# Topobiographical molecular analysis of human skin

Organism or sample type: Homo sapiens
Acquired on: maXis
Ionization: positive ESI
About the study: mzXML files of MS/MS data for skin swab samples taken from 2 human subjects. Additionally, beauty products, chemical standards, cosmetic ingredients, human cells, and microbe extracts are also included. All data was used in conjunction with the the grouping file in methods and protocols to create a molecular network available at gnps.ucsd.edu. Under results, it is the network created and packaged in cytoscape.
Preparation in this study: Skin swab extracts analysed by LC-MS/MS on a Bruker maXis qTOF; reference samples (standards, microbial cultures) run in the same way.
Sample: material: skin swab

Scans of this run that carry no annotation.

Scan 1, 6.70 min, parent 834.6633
x = [109.101,177.115,178.112,197.941,221.138,232.066,258.968,337.107,413.201,525.736,529.332,585.138,598.263,611.263,635.369,719.507,736.328,737.519,738.491,760.262,817.587,818.585]
ab = [33,25,35,35,51,44,33,39,40,42,33,42,37,35,28,60,39,100,46,33,93,40]

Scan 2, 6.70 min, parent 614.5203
x = [142.067,169.883,177.118,199.084,221.134,223.161,265.161,272.154,291.218,309.281,346.117,354.845,414.220,415.250,417.257,427.147,443.213,572.163,578.343,597.457,598.458,599.450]
ab = [13,13,13,13,13,13,13,14,14,14,15,13,13,29,17,13,13,14,15,100,36,22]

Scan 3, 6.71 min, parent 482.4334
x = [99.056,111.077,111.112,133.086,134.094,141.115,177.112,183.211,221.141,228.200,232.175,245.067,283.175,284.177,359.243,373.783,433.825,441.256,455.303,465.378,466.385,467.796]
ab = [8,11,8,14,8,13,18,10,16,8,7,8,65,10,8,8,8,8,8,100,35,8]

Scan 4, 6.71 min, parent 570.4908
x = [111.112,177.112,183.222,193.784,195.118,222.141,233.179,265.163,283.194,331.183,371.225,456.806,459.280,492.182,497.817,509.398,510.410,534.999,553.432,554.429,555.441,555.883]
ab = [13,34,14,13,12,13,13,11,13,11,40,12,10,14,12,11,12,12,100,42,19,13]

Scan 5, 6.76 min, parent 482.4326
x = [89.058,112.121,120.089,131.075,133.087,177.112,183.210,190.952,195.129,219.005,228.200,283.174,284.182,312.225,315.283,381.720,391.249,446.788,465.377,465.962,466.381,467.385]
ab = [8,7,7,7,21,21,14,7,8,7,7,50,13,8,10,7,9,7,100,10,23,10]

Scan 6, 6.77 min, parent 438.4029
x = [133.085,161.094,164.096,174.990,177.112,183.210,199.123,219.170,221.149,227.194,239.148,240.153,243.156,310.156,333.300,335.958,337.174,340.202,391.725,415.200,421.354,422.357]
ab = [39,8,7,8,20,12,15,8,8,9,100,14,7,7,9,8,8,17,9,7,74,34]

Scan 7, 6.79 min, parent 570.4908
x = [117.090,127.153,133.085,183.212,184.211,195.118,221.136,227.236,243.152,252.164,271.265,299.214,316.286,327.195,353.209,371.228,372.235,509.404,553.430,554.433,555.445,560.849]
ab = [5,6,19,8,6,5,19,7,10,6,21,5,8,11,7,38,7,8,100,36,12,5]

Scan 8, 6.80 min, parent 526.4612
x = [127.146,133.086,134.089,155.097,166.093,171.122,177.111,178.115,183.211,221.140,227.231,239.148,265.165,279.215,315.287,327.200,328.205,347.709,360.829,509.404,510.409,511.412]
ab = [5,28,7,5,5,4,12,6,8,11,7,5,5,5,14,50,10,4,5,100,33,6]

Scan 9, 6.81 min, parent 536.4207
x = [133.086,177.113,261.139,298.740,333.192,345.252,378.340,389.097,479.779,481.265,482.107,486.833,518.604,520.530,523.987,527.875,528.377,529.385,530.350,530.853,533.396,534.389]
ab = [64,22,14,17,29,16,16,17,16,18,15,18,19,20,17,100,50,27,48,25,24,20]

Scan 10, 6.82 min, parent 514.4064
x = [102.065,133.082,166.085,177.113,210.114,221.134,271.263,296.192,315.289,333.185,367.272,377.200,414.767,415.269,473.796,505.862,506.363,506.870,507.362,508.342,508.844,509.339]
ab = [9,24,9,12,10,17,13,9,11,12,9,12,23,9,9,100,92,20,9,13,26,12]

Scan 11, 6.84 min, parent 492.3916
x = [133.087,177.112,188.098,249.202,298.738,316.292,333.189,340.218,387.389,392.747,393.255,395.221,441.127,451.195,475.846,481.268,483.850,484.352,484.854,486.328,486.830,487.328]
ab = [11,7,5,5,5,5,7,5,5,10,6,10,6,8,5,5,100,32,19,27,28,7]

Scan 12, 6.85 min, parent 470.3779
x = [102.067,133.088,141.165,155.092,221.136,271.255,289.166,309.694,318.204,362.225,370.743,371.229,373.220,373.735,453.329,454.840,461.838,462.341,462.837,463.850,464.317,464.814]
ab = [15,18,11,7,10,10,11,8,8,16,17,20,11,9,11,8,100,55,21,8,30,22]

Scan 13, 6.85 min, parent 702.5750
x = [89.060,146.092,183.211,223.149,265.167,283.262,309.194,309.277,310.277,315.280,365.147,579.826,630.035,685.509,686.511,688.480,688.564]
ab = [17,19,30,19,26,19,17,15,12,15,25,17,16,100,16,16,19]

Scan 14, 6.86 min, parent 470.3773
x = [133.087,134.086,160.091,177.110,221.137,274.184,279.700,323.235,362.226,362.722,370.735,371.239,373.212,395.800,453.322,461.837,462.339,462.836,463.335,464.315,464.815,465.323]
ab = [13,4,5,5,6,4,5,7,11,7,15,7,7,5,14,100,59,22,6,33,13,6]

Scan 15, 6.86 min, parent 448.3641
x = [124.084,133.086,144.078,221.141,271.265,273.868,287.154,315.298,318.197,348.723,349.220,349.718,351.204,353.225,372.013,431.305,439.824,440.326,440.825,442.302,442.805,443.304]
ab = [7,16,7,8,7,6,6,7,6,11,9,9,16,6,6,10,100,49,18,55,39,7]

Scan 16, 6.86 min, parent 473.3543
x = [221.136,232.129,243.150,271.265,333.191,342.763,377.212,399.261,437.254,461.836,462.338,462.836,463.349,464.315,464.817,464.898,465.319,465.827,470.352,470.850,471.293,471.349]
ab = [15,26,23,16,15,14,18,20,16,100,67,42,18,77,91,15,53,25,49,69,14,21]

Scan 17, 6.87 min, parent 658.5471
x = [111.079,124.080,133.087,175.094,177.111,265.264,271.266,281.198,297.178,309.197,387.921,453.798,459.277,495.944,567.990,575.387,597.468,601.876,614.714,641.479,642.491,655.493]
ab = [16,21,21,16,18,17,14,15,16,24,15,15,33,23,19,17,15,18,15,100,26,16]

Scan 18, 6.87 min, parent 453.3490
x = [177.112,183.207,188.100,222.141,254.142,265.167,271.263,298.200,301.212,309.193,351.202,362.223,377.208,421.772,442.299,442.801,443.303,443.803,450.284,450.815,451.314,451.820]
ab = [16,19,10,10,9,10,12,10,10,9,22,15,16,11,100,69,31,11,17,86,44,21]

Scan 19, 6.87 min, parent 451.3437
x = [141.161,177.115,210.112,221.136,333.194,340.201,349.218,351.208,362.223,389.803,439.824,440.326,440.680,440.823,441.329,442.304,442.804,442.971,443.306,448.348,448.843,449.841]
ab = [26,20,15,21,18,33,15,33,16,15,70,49,15,47,28,100,93,17,29,46,37,26]

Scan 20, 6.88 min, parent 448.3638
x = [122.112,133.085,197.108,221.138,232.124,252.165,276.170,340.211,348.720,349.224,349.734,351.196,351.705,359.214,431.315,439.824,440.324,440.823,442.304,442.801,443.805,445.391]
ab = [7,24,8,12,7,7,7,16,15,12,10,20,8,7,8,100,80,24,66,47,8,7]

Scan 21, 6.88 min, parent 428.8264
x = [177.108,199.123,205.095,227.233,243.151,295.703,319.191,329.188,329.683,333.314,340.214,358.370,410.179,412.320,415.255,417.811,418.310,418.811,420.289,420.338,420.789,421.285]
ab = [11,13,12,10,14,12,10,15,17,10,23,11,10,11,13,28,29,15,100,11,31,12]

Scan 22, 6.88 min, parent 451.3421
x = [155.131,188.098,199.123,210.116,252.164,254.139,265.164,333.186,340.713,341.252,351.200,362.223,362.727,409.298,439.827,440.328,440.825,442.299,442.805,443.284,443.322,448.336]
ab = [10,13,13,23,12,21,10,15,14,10,31,16,10,10,21,43,20,100,32,14,17,20]

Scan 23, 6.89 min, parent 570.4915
x = [133.086,177.112,205.013,221.138,265.161,268.229,271.263,285.189,315.204,315.286,316.289,361.180,365.112,371.227,373.237,461.534,481.270,553.427,554.435,555.446,567.341,568.673]
ab = [21,17,8,14,12,9,16,8,8,36,8,8,8,32,8,9,8,100,43,13,8,9]

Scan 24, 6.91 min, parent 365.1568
x = [153.992,195.121,221.131,297.167,303.283,343.883]
ab = [45,55,50,100,50,45]

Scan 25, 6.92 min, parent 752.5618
x = [133.083,177.116,183.111,222.147,238.166,240.905,246.210,272.187,281.202,283.258,309.283,311.134,482.500,488.207,571.198,643.732,724.272,731.541,742.432,743.505,748.568,749.575]
ab = [20,21,22,20,21,21,22,18,20,22,31,20,25,21,21,19,21,28,20,20,88,100]

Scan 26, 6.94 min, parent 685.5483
x = [117.095,133.086,145.054,175.092,177.111,178.112,221.141,255.230,256.244,265.162,271.263,283.175,309.274,315.289,353.174,353.219,359.326,397.247,503.310,669.062,669.482,670.490]
ab = [10,43,14,10,17,19,26,100,34,21,35,17,13,12,12,14,14,11,16,13,26,11]

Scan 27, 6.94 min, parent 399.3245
x = [149.134,177.164,195.135,271.200,281.249,284.827,367.685,378.998,380.327]
ab = [100,87,100,79,75,83,92,79,83]

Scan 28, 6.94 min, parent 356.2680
x = [91.056,105.033,118.084,197.227,228.131,276.292,313.291,349.313,354.194,354.303]
ab = [65,65,62,47,59,59,79,59,59,100]

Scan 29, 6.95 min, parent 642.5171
x = [95.084,117.091,133.085,161.118,177.113,193.118,221.135,239.138,255.232,256.236,257.239,265.166,271.264,309.279,309.687,315.287,353.220,459.279,597.450,625.450,626.456,627.453]
ab = [8,7,26,9,30,6,11,8,100,18,7,9,18,6,6,18,7,14,6,31,12,6]

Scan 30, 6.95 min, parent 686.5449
x = [133.086,177.107,219.125,222.137,253.215,255.232,256.238,256.896,257.236,265.161,266.172,299.256,309.185,315.283,393.230,442.276,503.320,507.942,516.189,642.506,669.479,684.703]
ab = [40,14,15,7,8,100,7,8,12,8,8,7,10,6,9,8,9,10,8,7,20,8]

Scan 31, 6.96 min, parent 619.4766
x = [178.110,179.117,222.897,228.238,238.958,239.146,241.130,242.001,249.148,271.259,304.142,309.279,398.241,416.258,433.167,437.236,541.928,598.471,599.455,605.501,616.488,617.492]
ab = [33,35,32,36,32,38,36,30,40,30,30,81,30,30,30,33,36,27,41,40,100,41]

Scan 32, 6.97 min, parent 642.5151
x = [93.069,109.101,151.153,183.205,221.140,255.231,255.267,256.230,257.241,271.267,295.819,315.286,337.102,353.220,423.202,459.281,486.157,597.208,625.461,626.466,639.416,640.678]
ab = [6,6,6,6,10,100,10,33,7,12,7,8,7,11,7,11,6,6,16,11,6,6]

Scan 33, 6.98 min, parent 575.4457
x = [151.107,227.236,271.931,309.277,365.162,373.230,455.171,455.345,491.005,522.063,549.279,555.445,556.441,572.465,573.464]
ab = [42,46,40,35,44,33,44,46,40,42,42,83,56,100,79]

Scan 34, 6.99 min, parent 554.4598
x = [117.088,124.080,127.155,133.086,134.087,158.022,177.111,221.137,255.231,256.236,265.163,271.264,315.293,327.199,353.221,362.306,371.224,387.299,509.402,537.398,538.403,539.406]
ab = [3,2,2,11,3,2,13,6,100,17,3,5,5,7,3,2,4,3,3,28,7,4]

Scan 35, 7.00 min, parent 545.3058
x = [111.114,131.088,142.939,165.952,207.053,227.125,272.958,284.122,285.179,333.917,374.306,377.268,407.317,425.320,441.331,466.416,467.065,467.417,498.984,542.252]
ab = [63,63,100,75,75,59,72,75,78,72,63,47,66,59,53,84,78,41,66,66]

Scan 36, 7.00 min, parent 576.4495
x = [261.113,267.165,285.172,286.170,303.185,365.131,397.324,495.366,496.378,513.380,533.289,563.361,564.031,574.477]
ab = [62,35,81,40,100,46,48,90,75,48,48,42,44,31]

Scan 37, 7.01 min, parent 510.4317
x = [133.085,134.084,177.114,216.174,227.185,227.206,242.813,252.233,255.232,256.235,257.233,265.180,271.258,300.257,315.286,327.203,390.117,468.789,485.815,492.658,493.370,494.382]
ab = [11,3,11,3,3,3,3,3,100,21,4,3,6,3,6,7,3,3,3,3,17,11]

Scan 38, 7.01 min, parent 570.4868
x = [133.086,165.924,177.113,183.209,214.966,221.131,228.205,259.176,265.164,267.275,271.260,299.128,309.190,315.294,327.202,371.224,371.282,443.328,484.235,487.342,553.433,554.435]
ab = [25,13,36,23,12,18,12,12,11,12,19,12,31,13,30,51,23,21,12,14,100,46]

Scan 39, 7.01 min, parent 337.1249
x = [151.102,152.142,184.173,193.085,197.036]
ab = [100,77,92,96,81]

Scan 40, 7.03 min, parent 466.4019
x = [109.100,133.085,142.988,177.115,178.109,195.101,195.122,221.140,240.152,241.992,255.231,256.234,271.264,272.810,283.177,284.180,285.186,299.249,334.287,433.402,449.348,450.352]
ab = [10,19,6,7,5,6,9,6,5,7,100,34,9,5,9,11,5,6,6,6,17,7]

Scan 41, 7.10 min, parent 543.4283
x = [102.065,117.089,133.085,134.092,159.099,221.128,279.198,316.954,327.082,328.248,401.273,436.819,437.268,501.332,510.028,534.885,535.382,535.884,536.383,537.353,538.351,541.410]
ab = [14,11,34,11,11,15,15,11,12,11,16,11,20,11,12,100,34,22,11,28,22,12]

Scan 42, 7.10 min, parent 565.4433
x = [103.075,124.076,134.089,177.116,283.182,295.077,309.183,329.210,366.203,424.742,469.776,486.934,510.001,548.398,556.825,556.905,556.980,557.396,557.886,558.393,559.375,563.322]
ab = [35,35,31,27,28,28,30,26,26,26,27,27,28,24,34,65,27,100,26,26,27,59]

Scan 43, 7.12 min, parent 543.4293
x = [133.083,133.113,141.113,158.966,240.140,266.172,285.275,317.729,349.770,418.089,437.283,457.321,479.779,519.514,534.886,535.386,535.893,536.387,537.368,537.692,537.862,540.351]
ab = [13,9,7,8,7,7,7,10,8,8,8,8,8,8,100,53,21,10,29,8,14,8]

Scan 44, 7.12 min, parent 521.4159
x = [102.066,117.095,133.088,175.145,177.106,205.141,232.136,243.156,295.693,327.768,353.210,396.295,415.259,455.180,501.323,502.963,512.872,513.371,513.518,513.876,515.349,516.351]
ab = [13,11,15,11,23,11,10,11,11,11,10,10,17,10,10,14,85,100,12,26,16,14]

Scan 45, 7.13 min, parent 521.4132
x = [102.069,117.090,144.076,177.112,274.188,275.180,329.303,345.174,349.772,352.266,352.770,406.758,417.232,422.250,505.351,512.870,513.371,513.868,514.911,515.344,515.852,518.997]
ab = [8,7,9,12,8,8,10,8,8,8,9,8,13,8,8,100,37,15,8,16,23,12]

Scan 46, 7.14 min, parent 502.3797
x = [133.082,144.081,155.097,177.110,287.181,329.304,341.270,351.781,384.233,402.728,416.311,464.242,482.345,482.851,490.857,491.360,491.857,493.338,493.840,499.373,499.870,500.375]
ab = [13,20,20,20,22,13,14,13,14,13,13,13,18,18,94,100,72,45,38,80,74,31]

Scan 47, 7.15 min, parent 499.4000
x = [133.084,146.093,195.969,208.148,210.111,243.156,327.753,384.242,392.748,393.254,395.230,454.298,481.248,482.332,490.858,491.360,491.860,492.364,492.875,493.339,493.841,494.336]
ab = [15,6,6,6,6,6,6,6,16,8,13,6,6,9,100,45,14,12,7,47,23,8]

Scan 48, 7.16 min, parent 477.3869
x = [102.067,124.078,133.085,177.112,188.100,232.130,254.144,285.277,352.255,362.216,362.724,370.734,373.212,460.328,460.836,468.846,469.348,469.855,470.350,471.323,471.825,472.340]
ab = [11,6,16,15,15,11,5,6,6,9,5,8,12,9,7,100,59,26,9,33,24,8]

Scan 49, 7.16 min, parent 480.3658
x = [133.086,141.161,210.113,221.142,232.129,333.189,362.219,362.725,370.734,373.214,404.274,468.849,469.347,469.850,470.854,471.325,471.822,472.326,472.824,477.358,477.858,478.359]
ab = [24,14,15,14,17,21,15,29,15,15,13,94,56,31,17,100,83,46,14,50,60,40]

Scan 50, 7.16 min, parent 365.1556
x = [243.096,308.140,318.045]
ab = [100,46,66]

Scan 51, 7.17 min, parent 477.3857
x = [133.085,177.117,221.136,243.155,274.178,285.280,297.199,329.304,330.236,333.187,362.218,362.721,370.740,373.213,460.338,468.847,469.349,469.847,470.350,471.323,471.821,472.322]
ab = [17,10,10,8,6,10,6,6,8,8,8,7,11,18,9,100,79,27,7,63,31,9]

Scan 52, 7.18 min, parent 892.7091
x = [133.088,135.102,221.142,239.146,285.283,311.200,353.218,442.281,485.289,770.301,795.546,796.543,832.595,839.857,875.629,876.646,877.620,877.666]
ab = [50,55,40,52,100,65,48,48,48,52,95,58,52,48,97,68,52,72]

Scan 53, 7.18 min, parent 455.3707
x = [177.111,199.126,232.133,232.166,233.128,276.168,285.279,309.187,329.189,340.208,340.714,348.722,349.225,351.205,435.288,446.833,447.332,447.836,448.325,449.312,449.810,453.321]
ab = [14,10,15,8,7,8,14,12,8,10,12,24,10,13,8,100,36,13,8,28,18,12]

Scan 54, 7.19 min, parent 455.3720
x = [133.084,177.112,210.117,254.141,285.275,287.177,295.693,329.308,340.209,340.712,348.724,349.225,351.198,351.700,432.290,446.832,447.332,447.835,448.337,449.309,449.808,453.315]
ab = [12,14,5,5,7,6,6,7,12,13,13,6,10,14,7,100,64,15,10,33,22,11]

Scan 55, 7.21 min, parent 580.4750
x = [93.069,95.086,124.078,127.115,133.087,135.003,177.112,185.161,213.185,214.186,222.134,265.159,281.247,282.196,282.250,323.221,327.205,413.326,521.242,562.380,563.416,564.419]
ab = [4,4,4,4,8,5,8,5,4,4,5,4,100,4,21,4,6,9,4,4,43,15]

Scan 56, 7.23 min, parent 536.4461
x = [93.071,121.100,134.089,135.118,149.131,155.104,177.108,184.886,203.907,237.222,265.131,281.247,282.246,283.257,337.101,379.060,384.740,519.386,520.394]
ab = [8,18,9,8,9,9,6,8,8,6,11,100,17,5,7,10,11,34,14]

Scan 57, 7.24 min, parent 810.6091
x = [137.106,177.088,219.102,356.904,367.193,429.974,529.357,740.417,789.588,806.607,807.610]
ab = [68,75,100,71,68,68,68,75,71,64,79]

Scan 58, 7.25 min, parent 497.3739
x = [105.032,133.086,177.087,188.103,282.251,283.248,311.170,315.840,339.924,390.883,421.148,424.058,451.356,451.898,467.127,482.347,495.841]
ab = [77,63,77,80,77,57,47,80,70,80,63,80,100,70,57,70,53]

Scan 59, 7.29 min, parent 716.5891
x = [117.090,133.084,161.121,175.132,207.047,223.161,227.203,249.214,285.276,311.965,329.317,368.829,371.223,401.221,486.127,525.307,699.521,700.524]
ab = [27,18,21,28,20,21,20,29,36,20,25,24,21,23,25,24,100,56]

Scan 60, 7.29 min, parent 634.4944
x = [167.109,239.121,365.140,400.763,411.211,423.170,430.229,457.787,502.833,557.388]
ab = [96,87,100,96,83,100,83,87,83,87]
